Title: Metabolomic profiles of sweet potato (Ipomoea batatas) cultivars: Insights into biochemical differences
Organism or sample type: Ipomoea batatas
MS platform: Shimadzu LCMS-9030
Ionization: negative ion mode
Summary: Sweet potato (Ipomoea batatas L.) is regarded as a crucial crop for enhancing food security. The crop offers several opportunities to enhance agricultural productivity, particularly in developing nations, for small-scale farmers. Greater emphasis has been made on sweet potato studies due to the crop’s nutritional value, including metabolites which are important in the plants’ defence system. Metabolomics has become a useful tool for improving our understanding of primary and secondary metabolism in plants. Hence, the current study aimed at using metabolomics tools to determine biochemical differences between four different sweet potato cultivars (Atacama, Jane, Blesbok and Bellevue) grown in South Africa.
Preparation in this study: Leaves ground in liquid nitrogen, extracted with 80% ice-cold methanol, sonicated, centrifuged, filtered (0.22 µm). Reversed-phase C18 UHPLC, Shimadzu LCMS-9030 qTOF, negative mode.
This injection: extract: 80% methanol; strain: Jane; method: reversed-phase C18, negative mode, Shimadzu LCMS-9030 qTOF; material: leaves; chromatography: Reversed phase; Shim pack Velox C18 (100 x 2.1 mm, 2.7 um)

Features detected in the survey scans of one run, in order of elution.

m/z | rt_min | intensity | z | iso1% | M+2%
448.0043 | 8.15 | 1.2e3 | - | - | -
421.7436 | 8.15 | 1.6e3 | - | - | -
421.4646 | 8.15 | 1.5e3 | - | - | -
447.7427 | 8.15 | 1.4e3 | - | - | -
491.2305 | 8.15 | 1.1e3 | - | - | -
447.7920 | 8.15 | 1.3e3 | - | - | -
421.8328 | 8.16 | 1.6e3 | - | - | -
447.5641 | 8.16 | 1.5e3 | - | - | -
447.6536 | 8.16 | 1.3e3 | - | - | -
691.1869 | 8.16 | 1.1e3 | 1 | 61 | -
613.2445 | 8.16 | 2.9e3 | 1 | 38 | -
421.7783 | 8.16 | 1.5e3 | - | - | -
447.4822 | 8.16 | 1.3e3 | - | - | -
421.6721 | 8.16 | 2.2e3 | - | - | -
627.2402 | 8.16 | 1.2e3 | - | - | -
561.1551 | 8.16 | 1.1e3 | - | - | -
422.3570 | 8.17 | 2.6e3 | - | - | -
681.2336 | 8.17 | 1.9e3 | 1 | 38 | -
447.7623 | 8.17 | 1.2e3 | - | - | -
421.4776 | 8.17 | 1.1e3 | - | - | -
659.2557 | 8.17 | 3.4e3 | 1 | 44 | -
516.1248 | 8.17 | 9.8e2 | - | - | -
447.6203 | 8.17 | 1.2e3 | - | - | -
421.9880 | 8.17 | 1.2e3 | - | - | -
421.4597 | 8.17 | 1.2e3 | - | - | -
422.1799 | 8.17 | 1.0e3 | - | - | -
341.1984 | 8.18 | 1.1e3 | - | - | -
421.5957 | 8.18 | 1.0e3 | - | - | -
519.2140 | 8.19 | 2.2e3 | 1 | 25 | -
541.1954 | 8.19 | 1.4e3 | - | - | -
447.8421 | 8.19 | 1.2e3 | - | - | -
421.8809 | 8.19 | 1.4e3 | - | - | -
447.8189 | 8.19 | 1.3e3 | - | - | -
447.3510 | 8.19 | 1.3e3 | - | - | -
421.8277 | 8.19 | 1.2e3 | - | - | -
421.8040 | 8.19 | 1.3e3 | - | - | -
481.1955 | 8.19 | 9.0e2 | - | - | -
448.3906 | 8.20 | 2.3e3 | - | - | -
421.7612 | 8.20 | 1.5e3 | - | - | -
591.4000 | 8.20 | 9.0e2 | - | - | -
447.5590 | 8.21 | 1.1e3 | - | - | -
447.7972 | 8.21 | 9.6e2 | - | - | -
448.3619 | 8.21 | 1.1e3 | - | - | -
541.3189 | 8.21 | 9.5e2 | - | - | -
421.8984 | 8.22 | 1.3e3 | - | - | -
279.1665 | 8.23 | 2.0e3 | - | - | -
421.4593 | 8.23 | 1.5e3 | - | - | -
421.7811 | 8.24 | 1.2e3 | - | - | -
421.6688 | 8.24 | 1.1e3 | - | - | -
448.4125 | 8.24 | 8.9e2 | - | - | -
421.3338 | 8.26 | 1.2e3 | - | - | -
448.3795 | 8.26 | 1.0e3 | - | - | -
421.4551 | 8.27 | 1.7e3 | - | - | -
481.2101 | 8.27 | 1.2e3 | - | - | -
279.1711 | 8.28 | 1.1e3 | - | - | -
447.4044 | 8.28 | 1.0e3 | - | - | -
469.2848 | 8.29 | 1.1e3 | - | - | -
255.2330 | 8.29 | 1.1e3 | - | - | -
559.2287 | 8.29 | 1.3e3 | - | - | -
492.2435 | 8.30 | 1.5e3 | - | - | -
447.3895 | 8.30 | 2.1e3 | - | - | -
421.3563 | 8.31 | 3.5e3 | - | - | -
447.3796 | 8.32 | 2.2e3 | - | - | -
421.3404 | 8.33 | 9.3e2 | - | - | -
473.2685 | 8.34 | 1.2e3 | - | - | -
447.3884 | 8.34 | 1.2e3 | - | - | -
423.3609 | 8.34 | 1.2e3 | - | - | -
429.3020 | 8.35 | 2.2e3 | 1 | 35 | -
421.3681 | 8.35 | 1.6e3 | - | - | -
421.3606 | 8.37 | 1.8e3 | - | - | -
509.2900 | 8.38 | 8.9e2 | - | - | -
255.1734 | 8.38 | 1.1e3 | - | - | -
624.5588 | 8.38 | 9.2e2 | - | - | -
756.5111 | 8.39 | 2.1e3 | 1 | 67 | 27
660.5352 | 8.39 | 1.1e3 | - | - | -
691.4362 | 8.40 | 1.6e3 | - | - | -
670.5644 | 8.42 | 1.5e3 | - | - | -
583.3174 | 8.42 | 1.1e3 | - | - | -
321.2106 | 8.43 | 1.3e3 | - | - | -
858.5069 | 8.44 | 1.1e3 | - | - | -
854.5632 | 8.45 | 1.3e3 | - | - | -
875.5276 | 8.45 | 8.8e2 | - | - | -
328.2941 | 8.46 | 9.3e2 | - | - | -
788.5820 | 8.46 | 2.5e3 | - | - | -
327.2909 | 8.48 | 3.2e3 | - | - | -
423.3770 | 8.48 | 1.9e3 | - | - | -
409.3122 | 8.48 | 2.4e3 | 1 | 39 | -
836.5683 | 8.48 | 1.2e3 | - | - | -
779.5484 | 8.49 | 1.6e3 | - | - | -
803.5659 | 8.49 | 9.6e2 | - | - | -
341.2701 | 8.50 | 1.6e3 | - | - | -
742.5760 | 8.50 | 1.1e3 | - | - | -
423.3615 | 8.51 | 1.0e3 | - | - | -
423.3759 | 8.53 | 2.2e3 | - | - | -
449.3801 | 8.54 | 1.3e3 | - | - | -
585.2434 | 8.56 | 1.5e3 | - | - | -
549.1939 | 8.56 | 1.4e3 | - | - | -
709.4762 | 8.58 | 1.2e3 | - | - | -
413.1953 | 8.58 | 9.6e2 | - | - | -
650.4595 | 8.58 | 3.1e3 | 1 | 64 | 24
